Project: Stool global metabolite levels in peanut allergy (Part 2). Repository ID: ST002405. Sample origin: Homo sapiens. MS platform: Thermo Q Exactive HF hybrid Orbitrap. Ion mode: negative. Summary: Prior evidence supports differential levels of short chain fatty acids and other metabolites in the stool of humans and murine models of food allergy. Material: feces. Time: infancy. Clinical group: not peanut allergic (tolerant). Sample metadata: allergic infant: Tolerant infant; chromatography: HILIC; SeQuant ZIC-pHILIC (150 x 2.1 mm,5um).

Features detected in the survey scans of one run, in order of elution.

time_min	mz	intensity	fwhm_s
8.63	96.9688	6.7e4	29
8.63	129.0550	6.6e4	19
8.63	242.0781	5.6e4	22
8.63	149.0776	4.9e4	11
8.65	179.0207	1.5e5	13
8.65	129.0188	9.3e4	17
8.65	412.1460	7.3e4	42
8.65	90.0269	5.5e4	17
8.65	368.1200	5.3e4	14
8.65	116.9279	4.7e4	20
8.65	275.1139	4.5e4	11
8.65	91.0388	4.4e4	36
8.65	228.0988	4.2e4	17
8.65	173.0450	4.1e4	24
8.67	221.0664	1.6e5	18
8.67	214.0216	9.4e4	16
8.67	132.0659	5.0e4	6
8.67	325.0416	4.6e4	13
8.67	316.1514	4.3e4	18
8.70	150.9919	1.8e5	9
8.70	261.1344	1.1e5	13
8.70	131.0344	7.2e4	13
8.70	123.0548	6.3e4	14
8.70	149.0121	5.6e4	7
8.70	89.0084	5.2e4	24
8.70	145.0138	3.9e4	16
8.72	93.0441	2.1e5	10
8.72	333.0701	7.9e4	12
8.72	304.1036	6.4e4	14
8.72	202.1194	4.1e4	18
8.75	273.1093	2.6e5	16
8.75	301.0790	8.3e4	13
8.75	345.1049	7.0e4	11
8.75	131.0707	6.4e4	22
8.75	135.0444	6.3e4	16
8.75	195.0328	5.8e4	21
8.75	87.0077	5.8e4	23
8.75	175.0247	5.8e4	12
8.75	131.0902	5.7e4	11
8.75	173.0452	4.7e4	10
8.75	172.0613	4.2e4	10
8.75	244.0321	4.2e4	10
8.75	239.0594	4.1e4	21
8.75	166.9568	3.8e4	37
8.77	414.1617	2.8e5	16
8.77	157.0614	1.9e5	14
8.77	173.0564	1.1e5	11
8.77	171.0407	1.1e5	28
8.77	260.1141	5.5e4	31
8.79	116.0345	6.2e4	10
8.79	125.0350	4.2e4	10
8.82	197.0814	1.2e5	14
8.82	285.0940	5.8e4	19
8.82	175.0300	5.2e4	11
8.82	140.0652	5.1e4	14
8.82	98.0363	5.0e4	16
8.82	172.0244	4.2e4	35
8.82	281.1395	4.2e4	14
8.82	193.0224	3.9e4	17
8.84	93.0336	2.3e5	45
8.84	232.0824	2.2e5	13
8.84	127.0396	9.5e4	6
8.84	117.0550	6.8e4	14
8.84	95.9792	6.4e4	47
8.84	175.1135	5.6e4	14
8.84	453.1725	4.3e4	13
8.84	103.9981	4.2e4	16
8.84	152.9953	4.1e4	16
8.87	150.0555	1.7e5	12
8.87	150.0417	1.0e5	19
8.87	115.0757	9.2e4	23
8.87	238.0677	6.4e4	12
8.87	379.1721	4.1e4	14
8.87	327.1058	4.1e4	14
8.87	94.9964	4.0e4	17
8.87	356.0988	3.8e4	19
8.87	179.0344	3.7e4	14
8.89	363.1198	2.7e5	12
8.89	219.0983	1.3e5	24
8.89	146.0817	1.2e5	16
8.89	133.0500	8.3e4	15
8.89	204.0298	8.1e4	21
8.89	239.0922	6.8e4	16
8.89	181.0559	5.4e4	9
8.89	175.1145	5.1e4	10
8.89	330.1671	4.8e4	41
8.89	96.9765	4.5e4	23
8.89	440.1888	4.3e4	16
8.89	129.0551	3.8e4	26
8.89	197.0539	3.7e4	10
8.89	139.0506	3.6e4	17
8.89	185.0929	3.6e4	13
8.91	237.0613	1.4e5	14
8.91	127.0392	1.4e5	13
8.91	151.0395	8.7e4	23
8.91	197.0122	6.3e4	10
8.91	128.0346	4.9e4	28
8.91	140.0349	4.5e4	25
8.94	158.0455	8.8e4	14
8.94	96.9689	6.7e4	25
8.94	408.1258	6.5e4	13
8.96	256.0593	8.9e4	47
8.96	89.0081	5.4e4	68
8.99	163.0236	8.7e4	17
8.99	115.0393	8.4e4	17
9.01	350.0914	2.4e5	16
9.01	398.1303	2.3e5	16
9.01	113.0348	1.1e5	18
9.01	190.0717	9.6e4	17
9.01	273.1345	3.8e4	13
9.01	108.0493	3.7e4	10
9.03	90.9703	1.6e5	58
9.03	175.0608	1.6e5	24
9.03	111.0191	1.4e5	19
9.03	121.0288	1.4e5	39
9.03	163.0972	8.9e4	14
9.03	157.0250	4.1e4	12
9.06	115.0757	9.7e4	18
9.06	195.0868	5.3e4	19
9.06	96.9766	4.9e4	12
9.06	126.0302	4.8e4	8
9.06	179.0347	4.4e4	20
9.06	157.0865	4.1e4	6
9.06	308.0999	3.9e4	8
9.06	425.1783	3.7e4	12
9.06	184.0609	3.6e4	12
9.08	165.0397	1.1e5	4
9.08	131.0341	4.7e4	8
9.08	132.0293	4.3e4	17
9.08	125.0348	3.7e4	15
9.10	173.0450	2.4e5	13
9.10	117.0549	8.4e4	15
9.10	132.0296	6.0e4	11
9.10	123.9014	6.0e4	19
9.10	243.0621	5.0e4	16
9.10	185.0120	4.3e4	12
9.10	172.0248	4.3e4	18
9.10	275.0748	3.9e4	13
9.14	179.0120	1.6e5	20
9.14	179.0982	1.4e5	20
9.14	133.0497	7.1e4	18
9.14	90.0268	5.5e4	39
9.14	117.0681	5.0e4	11
9.14	123.9012	4.8e4	22
9.14	115.7745	4.0e4	14
9.14	116.3680	3.7e4	14
9.16	248.0596	9.5e4	13
9.16	266.0760	6.5e4	14
9.16	92.0208	4.5e4	28
9.16	98.0238	4.1e4	31
9.16	316.0883	4.1e4	13
9.19	116.0487	3.0e5	13
9.19	149.0783	2.7e5	8
9.19	88.0546	1.3e5	13
9.19	300.3497	1.0e5	10
9.19	131.0189	9.1e4	13
9.19	329.1090	8.2e4	11
9.19	403.1458	7.8e4	12
9.19	337.0946	7.7e4	12
9.19	87.0077	7.2e4	17
9.19	322.0963	7.0e4	11
9.19	189.0512	6.9e4	13
9.19	321.1000	6.0e4	11
9.19	219.0505	5.4e4	15
9.19	122.0239	4.7e4	37
9.19	303.0585	4.6e4	11
9.19	323.0979	4.5e4	7
9.19	306.0876	4.1e4	10
9.19	92.0205	4.0e4	67
9.19	437.1775	3.8e4	14
9.21	371.1388	2.4e5	18
9.21	154.0616	2.2e5	17
9.21	161.0450	1.3e5	24
9.21	385.1463	6.1e4	14
9.21	277.0738	5.7e4	14
9.21	158.0819	5.2e4	9
9.21	313.1141	5.1e4	14
9.21	277.1291	3.9e4	6
9.21	139.0506	3.7e4	17
9.24	116.0931	2.3e5	8
9.24	88.0243	1.6e5	10
9.24	88.0540	1.5e5	13
9.24	159.1013	1.4e5	13
9.24	131.0344	8.9e4	13
9.24	212.0411	4.6e4	11
9.27	149.0115	2.6e5	13
9.27	299.0983	2.1e5	12
9.27	281.0989	1.9e5	12
9.27	307.0841	1.5e5	12
9.27	114.0188	1.4e5	10
9.27	194.0414	1.0e5	15
9.27	212.0229	9.3e4	15
9.27	148.0433	8.5e4	47
9.27	315.0931	5.6e4	10
9.27	263.0884	5.6e4	9
9.27	135.0445	5.3e4	43
9.27	215.1395	5.3e4	17
9.27	378.1215	4.9e4	17
9.27	265.0565	4.8e4	10
9.27	289.1039	4.4e4	16
